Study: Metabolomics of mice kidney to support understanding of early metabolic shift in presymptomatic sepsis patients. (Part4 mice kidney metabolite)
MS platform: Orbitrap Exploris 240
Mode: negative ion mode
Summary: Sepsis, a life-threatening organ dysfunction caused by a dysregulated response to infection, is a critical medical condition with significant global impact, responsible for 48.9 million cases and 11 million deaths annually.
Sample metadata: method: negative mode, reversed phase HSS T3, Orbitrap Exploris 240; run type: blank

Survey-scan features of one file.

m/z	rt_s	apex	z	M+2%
248.887	415	8.6e4	-	-
138.907	415	7.3e4	-	-
624.706	415	2.9e4	-	-
178.904	416	3.0e4	-	-
131.071	416	2.3e4	-	-
110.976	417	2.7e4	-	-
342.825	417	2.2e4	-	-
455.787	418	2.6e4	-	-
155.866	418	2.6e4	-	-
222.901	419	3.3e4	-	-
591.762	419	2.8e4	-	-
237.855	419	2.8e4	-	-
679.705	419	2.5e4	-	-
156.895	419	2.3e4	-	-
258.864	419	2.0e4	-	-
199.043	420	5.6e4	-	-
171.066	420	4.3e4	-	-
365.885	420	2.7e4	-	-
218.860	420	2.3e4	-	-
530.792	420	2.2e4	-	-
673.705	420	2.0e4	-	-
223.901	421	7.5e4	-	-
180.989	421	6.9e4	-	-
128.871	421	3.2e4	-	-
271.874	421	3.9e4	-	-
304.915	421	3.7e4	-	-
132.923	421	3.0e4	-	-
160.935	421	3.0e4	-	-
130.984	421	2.7e4	-	-
148.910	421	2.6e4	-	-
222.811	421	2.3e4	-	-
342.854	421	2.3e4	-	-
158.901	421	2.2e4	-	-
162.934	421	2.1e4	-	-
221.940	421	2.0e4	-	-
245.887	422	7.0e4	-	-
146.943	422	2.1e4	-	-
197.890	423	8.8e4	-	-
325.833	423	3.6e4	-	-
212.882	423	3.2e4	-	-
143.865	423	2.9e4	-	-
155.897	423	2.7e4	-	-
511.818	423	2.4e4	-	-
266.919	423	2.2e4	-	-
237.873	423	5.2e4	-	-
195.874	423	5.1e4	-	-
219.951	423	5.1e4	-	-
334.036	423	4.1e4	-	-
289.895	423	3.6e4	-	-
223.901	424	8.5e4	-	-
285.080	424	7.8e4	-	-
182.989	424	7.4e4	-	-
349.836	424	6.9e4	-	-
505.801	424	2.8e4	-	-
611.717	424	2.8e4	-	-
386.860	424	2.7e4	-	-
164.927	424	2.4e4	-	-
622.760	424	2.3e4	-	-
209.919	425	2.8e4	-	-
480.774	425	2.4e4	-	-
261.900	425	2.7e4	-	-
471.837	425	2.5e4	-	-
274.960	425	2.2e4	-	-
184.879	425	2.1e4	-	-
125.036	426	2.9e4	-	-
455.786	426	2.5e4	-	-
390.873	426	2.3e4	-	-
191.946	426	2.3e4	-	-
203.074	426	2.3e4	-	-
117.929	426	2.2e4	-	-
673.742	426	2.2e4	-	-
136.906	426	2.0e4	-	-
261.134	427	8.8e4	-	-
227.093	427	4.6e4	-	-
205.883	427	4.5e4	-	-
536.805	427	3.4e4	-	-
181.908	427	2.6e4	-	-
297.863	427	2.4e4	-	-
342.825	427	2.2e4	-	-
251.938	427	2.2e4	-	-
220.896	427	3.8e4	-	-
488.779	427	3.0e4	-	-
660.823	427	2.7e4	-	-
204.974	427	2.4e4	-	-
231.885	427	2.3e4	-	-
190.923	427	2.3e4	-	-
452.849	427	2.3e4	-	-
279.866	428	4.0e4	-	-
257.906	428	2.7e4	-	-
228.897	428	2.6e4	-	-
262.858	428	2.3e4	-	-
586.818	428	2.2e4	-	-
446.832	428	2.2e4	-	-
247.877	428	2.2e4	-	-
312.851	429	3.4e4	-	-
464.803	429	2.9e4	-	-
426.829	429	2.8e4	-	-
221.940	429	2.2e4	-	-
229.862	429	2.1e4	-	-
271.929	429	6.0e4	-	-
